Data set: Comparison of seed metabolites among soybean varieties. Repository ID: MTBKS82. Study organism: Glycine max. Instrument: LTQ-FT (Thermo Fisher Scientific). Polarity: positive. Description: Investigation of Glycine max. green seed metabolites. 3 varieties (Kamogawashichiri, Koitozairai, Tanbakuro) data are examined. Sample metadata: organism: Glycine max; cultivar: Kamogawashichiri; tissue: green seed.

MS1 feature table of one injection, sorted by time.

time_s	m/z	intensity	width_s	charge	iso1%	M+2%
1458	1307.632	1.2e4	10	-	-	-
1474	537.124	1.2e4	14	-	-	-
1477	706.322	1.1e4	8	-	-	-
1490	1091.564	6.1e4	15	1	54	20
1490	507.113	1.2e4	13	1	41	-
1493	524.140	1.7e4	13	1	12	-
1503	645.313	1.9e4	11	2	92	-
1503	1290.624	1.5e4	11	-	-	-
1512	235.180	1.4e4	103	-	-	-
1517	1191.581	1.1e4	11	1	77	-
1520	1075.570	3.4e4	13	1	68	26
1522	380.032	9.5e3	87	-	-	-
1528	625.297	8.8e3	11	-	-	-
1536	1395.646	1.4e4	11	1	73	31
1536	929.511	1.2e4	9	-	-	-
1536	1107.560	8.8e3	25	1	49	33
1539	235.181	1.2e4	11	-	-	-
1544	810.416	1.8e4	258	2	81	-
1552	727.329	2.1e5	11	2	75	-
1552	727.347	2.8e4	14	2	80	-
1552	1453.651	1.4e4	11	1	94	-
1564	698.325	3.7e4	11	2	65	-
1564	1395.647	1.9e4	11	1	92	38
1564	975.518	1.3e4	11	1	62	-
1569	719.331	3.3e4	14	2	77	-
1569	1107.517	3.0e4	11	1	75	-
1569	929.511	9.7e3	11	1	56	-
1575	666.318	1.8e4	11	2	58	-
1583	690.328	9.4e3	13	2	74	-
1586	265.143	1.6e4	13	-	-	-
1596	1231.613	2.9e4	11	1	69	26
1596	616.310	1.8e4	11	2	66	-
1602	235.180	1.5e4	49	-	-	-
1602	975.518	8.8e3	11	1	70	-
1604	665.310	8.9e3	8	-	-	-
1610	646.302	2.3e4	11	2	66	-
1610	1233.591	1.2e4	16	1	78	-
1624	659.310	2.0e4	14	2	95	-
1624	1317.614	1.8e4	11	1	88	30
1634	380.032	9.5e3	71	-	-	-
